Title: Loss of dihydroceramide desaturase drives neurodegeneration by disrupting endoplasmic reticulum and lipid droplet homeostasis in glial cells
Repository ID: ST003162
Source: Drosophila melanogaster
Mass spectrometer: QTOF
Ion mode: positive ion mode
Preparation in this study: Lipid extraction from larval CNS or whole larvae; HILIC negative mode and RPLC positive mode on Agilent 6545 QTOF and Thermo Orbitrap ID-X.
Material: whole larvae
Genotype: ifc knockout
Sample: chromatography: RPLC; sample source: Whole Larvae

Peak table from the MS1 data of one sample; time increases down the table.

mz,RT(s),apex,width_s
358.187,92,1.6e3,3
122.096,93,4.7e3,4
89.059,93,2.6e3,7
245.184,93,1.8e3,5
189.052,93,1.4e3,3
390.155,93,1.3e3,4
235.057,93,3.4e3,5
236.050,93,2.7e3,7
81.069,93,1.9e3,10
101.074,93,1.8e3,8
243.185,93,1.3e3,9
92.057,94,2.9e3,8
109.067,94,2.6e3,7
243.104,94,2.1e3,2
425.214,94,1.8e3,45
152.070,94,1.3e3,12
260.187,94,4.0e3,5
261.127,94,2.9e3,5
93.069,94,2.4e3,8
304.212,94,2.3e3,8
441.789,94,2.3e3,5
391.186,94,1.7e3,7
139.062,94,1.5e3,5
202.083,94,1.5e3,5
149.074,95,5.6e3,8
279.138,95,5.4e3,6
266.236,95,4.8e3,5
210.112,95,3.7e3,8
213.111,95,3.5e3,6
882.567,95,2.4e3,5
549.400,95,1.8e3,6
412.197,95,1.8e3,5
321.148,95,1.4e3,4
275.109,95,1.3e3,3
343.130,95,4.2e3,6
416.228,95,4.0e3,6
679.415,95,3.2e3,6
380.256,95,2.3e3,5
109.064,95,1.8e3,6
109.074,95,1.6e3,16
315.157,95,1.5e3,6
191.083,95,1.5e3,7
402.284,95,1.3e3,7
240.150,95,1.3e3,5
460.140,96,8.7e3,6
444.166,96,7.8e3,6
232.102,96,7.8e3,7
359.104,96,7.5e3,5
138.091,96,6.2e3,8
422.184,96,5.7e3,6
531.463,96,4.9e3,6
194.118,96,2.5e3,8
454.184,96,2.3e3,5
438.210,96,2.3e3,6
418.155,96,1.6e3,7
88.085,96,1.5e3,5
331.206,96,1.3e3,9
288.217,96,5.5e3,7
115.083,96,3.1e3,8
229.103,96,2.6e3,6
450.153,96,1.5e3,4
287.089,96,1.4e3,9
352.225,96,1.3e3,14
204.066,97,6.7e3,6
233.098,97,6.0e3,7
57.033,97,3.5e3,7
106.086,97,2.5e3,13
191.128,97,1.9e3,6
227.175,97,1.9e3,6
131.089,97,1.7e3,6
286.203,97,1.7e3,4
229.084,97,1.5e3,6
139.096,97,1.4e3,12
238.106,97,1.4e3,5
172.094,97,5.4e3,7
174.136,97,3.3e3,6
210.170,97,2.4e3,7
287.145,97,2.2e3,9
290.269,97,1.5e3,13
360.108,97,1.3e3,6
441.189,98,3.7e3,19
332.243,98,3.4e3,8
334.215,98,2.0e3,16
259.149,98,1.4e3,7
133.097,99,5.1e3,13
135.101,99,1.8e3,8
246.176,99,1.6e3,7
336.229,99,1.5e3,10
353.145,99,8.5e3,4
233.143,99,1.4e3,2
310.173,99,1.3e3,17
388.305,100,2.7e3,4
348.188,100,3.1e3,3
271.151,100,2.7e3,4
148.096,101,2.9e3,11
302.232,101,1.5e3,6
232.141,101,7.5e3,22
242.124,101,2.9e3,12
249.170,101,2.6e3,3
242.284,102,3.8e3,3
239.089,102,2.7e3,4
173.082,102,2.5e3,3
143.117,102,2.0e3,21
255.063,102,1.8e3,3
217.107,102,7.5e3,3
289.141,102,6.3e3,4
174.160,102,3.7e3,23
239.114,102,3.5e3,18
910.834,102,2.0e3,4
170.116,102,1.6e3,25
233.147,102,1.4e3,9
232.164,103,7.1e3,23
759.383,103,6.3e3,5
916.159,103,2.0e3,4
139.050,103,1.3e3,11
257.059,103,2.1e3,3
358.180,103,2.0e3,5
345.187,103,1.6e3,4
283.128,103,1.4e3,6
126.092,104,3.5e3,26
257.136,104,2.7e3,5
833.917,104,2.5e3,4
903.507,104,2.4e3,5
139.122,104,1.7e3,20
324.237,105,4.0e3,4
329.194,105,3.3e3,4
235.154,105,2.9e3,5
123.089,105,2.0e3,21
273.110,105,1.8e3,3
101.060,105,5.2e3,4
814.938,105,3.1e3,4
825.930,105,2.1e3,4
347.183,106,3.5e3,4
583.378,106,3.4e3,7
331.209,106,7.4e3,4
314.233,106,5.5e3,6
380.254,106,1.3e3,6
309.227,107,9.3e3,4
358.259,107,3.3e3,4
326.254,107,3.7e3,4
352.221,107,3.2e3,4
267.159,107,1.4e3,10
414.320,107,1.3e3,4
583.880,108,2.1e3,9
1016.597,108,1.5e3,11
189.159,108,1.5e3,6
166.087,108,1.4e3,11
322.213,108,2.8e3,5
137.045,109,2.8e3,27
229.147,109,2.0e3,5
266.171,109,1.7e3,4
207.159,109,8.2e3,4
226.180,109,3.0e3,4
310.221,109,2.3e3,5
282.147,109,1.7e3,4
136.061,109,1.6e3,7
430.316,110,4.4e3,4
107.071,110,3.7e3,4
218.211,110,3.7e3,4
89.060,110,3.7e3,4
393.311,110,2.9e3,5
236.908,110,2.1e3,50
151.096,110,1.4e3,5
163.132,110,9.4e3,3
264.181,110,6.2e3,4
59.049,110,4.6e3,5
185.115,110,2.4e3,4
244.191,110,2.0e3,4
348.275,110,1.3e3,5
171.102,111,1.4e3,6
243.157,111,3.7e3,7
221.175,111,3.4e3,6
382.280,111,3.3e3,4
293.196,111,2.9e3,4
315.179,111,2.4e3,4
256.170,111,1.8e3,4
331.153,111,1.4e3,3
541.069,111,1.3e3,35
384.296,112,5.7e3,5
456.835,112,1.5e3,44
171.149,112,4.0e3,4
367.269,112,2.5e3,4
389.252,112,2.5e3,4
265.200,113,2.5e3,3
101.070,113,2.3e3,15
249.169,114,1.5e3,4
198.090,114,1.4e3,16
352.233,114,1.9e3,4
122.055,114,1.7e3,25
508.002,114,1.3e3,41
1025.536,115,8.2e3,5
334.215,115,1.7e3,8
1033.522,115,6.6e3,4
324.226,115,1.5e3,3
416.337,116,3.2e3,5
425.136,116,1.8e3,4
274.181,116,1.7e3,4
1016.419,116,1.4e3,5
491.252,116,1.4e3,4
475.281,116,1.4e3,5
